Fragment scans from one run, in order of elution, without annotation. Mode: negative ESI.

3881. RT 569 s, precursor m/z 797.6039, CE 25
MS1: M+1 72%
745.558:9 737.585:43 466.292:9 288.293:100 288.261:4 282.252:10 281.249:11 256.237:6 255.233:8 241.218:38

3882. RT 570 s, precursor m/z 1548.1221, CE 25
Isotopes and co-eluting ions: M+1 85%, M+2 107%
788.545:47 701.512:100 437.268:19 419.258:70 417.243:15 283.264:82 281.248:37 152.995:26 97.480:30 78.957:18

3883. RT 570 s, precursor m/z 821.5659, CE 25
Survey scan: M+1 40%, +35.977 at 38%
771.584:37 543.419:20 381.169:20 284.268:17 282.253:42 281.249:100 124.851:16

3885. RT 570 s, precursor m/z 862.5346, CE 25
372.191:9 281.250:12 258.953:9 102.955:100 92.071:9 78.015:10

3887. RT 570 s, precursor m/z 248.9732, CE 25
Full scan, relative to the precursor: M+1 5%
249.027:1 249.016:1 248.973:100 248.931:1 248.920:1

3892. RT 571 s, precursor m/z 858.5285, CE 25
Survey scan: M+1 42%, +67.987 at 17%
806.621:10 790.541:60 734.540:9 480.306:14 327.233:100 283.269:54 283.238:15 138.976:10 107.034:10 96.968:13

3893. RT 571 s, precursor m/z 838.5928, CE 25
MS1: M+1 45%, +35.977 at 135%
778.587:56 540.367:6 494.360:5 329.249:7 311.293:5 305.248:10 301.217:49 257.227:7 255.233:100 190.781:4

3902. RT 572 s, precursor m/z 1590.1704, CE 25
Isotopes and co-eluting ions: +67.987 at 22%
770.570:32 744.555:29 506.329:2 281.280:3 281.249:100 281.216:2 255.233:20 97.479:7

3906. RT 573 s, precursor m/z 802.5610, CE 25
701.511:97 437.269:29 419.256:88 417.240:19 283.265:100 281.249:69 279.234:27 230.108:19 152.995:48 78.957:30

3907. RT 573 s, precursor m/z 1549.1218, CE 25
825.187:37 790.543:72 575.562:43 437.272:38 419.258:41 327.233:94 283.264:100 152.995:45 101.581:38 97.481:41

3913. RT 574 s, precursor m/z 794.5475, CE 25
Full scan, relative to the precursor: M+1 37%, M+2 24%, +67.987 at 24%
744.557:42 619.303:4 480.312:4 332.268:5 305.853:4 303.233:27 283.265:16 281.249:100 255.233:45 253.218:6

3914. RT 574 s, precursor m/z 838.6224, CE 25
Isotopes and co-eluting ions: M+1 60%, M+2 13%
778.594:48 540.371:6 522.353:3 494.361:2 303.233:3 301.218:11 281.249:4 255.260:3 255.233:100 168.041:2

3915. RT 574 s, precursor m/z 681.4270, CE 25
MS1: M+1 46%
681.427:100 635.425:78 589.413:21 473.481:20 397.193:66 230.200:27 185.950:27 177.957:24 103.919:96 87.923:28

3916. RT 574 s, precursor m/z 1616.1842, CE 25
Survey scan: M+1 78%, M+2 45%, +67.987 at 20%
830.590:4 770.571:53 628.743:3 506.326:3 303.279:3 281.249:100 125.848:3 97.481:10 97.474:4 85.620:3

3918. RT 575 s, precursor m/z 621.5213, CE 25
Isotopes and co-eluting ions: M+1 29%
575.555:29 352.266:16 157.094:16 84.008:100

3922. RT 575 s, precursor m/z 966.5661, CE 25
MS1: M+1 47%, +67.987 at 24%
936.081:2 568.094:2 477.152:2 468.391:2 462.773:2 281.249:3 217.878:2 180.972:6 171.854:2 112.984:100

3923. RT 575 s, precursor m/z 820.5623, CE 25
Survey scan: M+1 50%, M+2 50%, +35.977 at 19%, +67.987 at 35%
770.570:21 633.048:2 536.429:2 506.324:5 329.249:6 307.264:2 303.234:3 281.280:3 281.249:100 168.043:3

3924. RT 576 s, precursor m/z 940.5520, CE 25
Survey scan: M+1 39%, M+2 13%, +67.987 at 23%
657.054:3 552.022:3 468.935:3 307.149:3 180.973:6 112.984:100

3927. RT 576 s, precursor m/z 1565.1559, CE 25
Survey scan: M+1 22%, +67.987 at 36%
745.557:56 744.552:36 527.858:14 282.252:37 281.249:100 277.639:14 255.232:48 249.781:14 153.360:14 97.480:54

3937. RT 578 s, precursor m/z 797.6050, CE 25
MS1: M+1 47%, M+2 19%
745.560:4 737.583:35 548.276:4 466.294:7 288.293:100 282.253:6 281.249:6 255.234:6 241.217:33 230.102:4

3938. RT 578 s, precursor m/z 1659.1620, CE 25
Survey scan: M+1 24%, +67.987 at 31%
1563.423:12 1038.365:12 379.421:12 298.269:10 281.250:11 274.978:12 114.864:11 112.984:100 97.478:59 79.975:13

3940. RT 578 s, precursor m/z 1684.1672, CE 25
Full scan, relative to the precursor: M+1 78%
1413.642:10 1217.841:11 387.249:10 360.842:10 208.834:9 197.408:10 167.400:10 112.984:100 97.478:15 81.192:9

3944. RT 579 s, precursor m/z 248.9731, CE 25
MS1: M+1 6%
249.027:1 249.016:1 248.973:100 248.930:1 248.920:1

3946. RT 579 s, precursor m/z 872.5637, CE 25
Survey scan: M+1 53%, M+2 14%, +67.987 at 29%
112.984:100

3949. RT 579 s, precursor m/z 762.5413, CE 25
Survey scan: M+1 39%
762.545:33 702.546:31 452.314:12 450.300:11 329.249:100 327.233:32 285.259:12 283.242:13 255.233:11 253.218:51

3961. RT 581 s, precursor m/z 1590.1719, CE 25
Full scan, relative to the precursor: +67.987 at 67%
1111.831:11 771.576:20 770.569:33 745.549:15 744.556:30 470.139:12 282.252:33 281.249:100 255.234:25 97.477:38

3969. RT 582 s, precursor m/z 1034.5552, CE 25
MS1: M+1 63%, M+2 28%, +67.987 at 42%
682.916:5 472.717:5 248.961:9 226.060:5 112.984:100

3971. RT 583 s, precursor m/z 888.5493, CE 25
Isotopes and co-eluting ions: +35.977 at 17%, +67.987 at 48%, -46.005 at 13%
754.453:8 353.208:7 287.734:8 233.008:7 102.956:100

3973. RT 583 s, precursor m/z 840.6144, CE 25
780.588:24 738.624:4 492.346:6 335.297:4 305.248:66 281.248:6 191.881:3 189.915:3 163.862:4 112.984:100

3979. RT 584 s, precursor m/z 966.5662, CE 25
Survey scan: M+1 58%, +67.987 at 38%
907.439:2 892.807:2 666.282:3 642.508:2 463.731:2 351.361:2 180.973:6 112.984:100 98.885:2

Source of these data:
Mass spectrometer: Thermo Q Exactive Orbitrap
Sample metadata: method: negative ion mode; run type: pooled QC; chromatography: Reversed phase; ACQUITY UPLC CSH C18 (150 x 2.1mm,1.7um); material: Renal cancer cells (RCC4); sample source: Renal cancer cells (RCC4) Factor Value[Ion
Study: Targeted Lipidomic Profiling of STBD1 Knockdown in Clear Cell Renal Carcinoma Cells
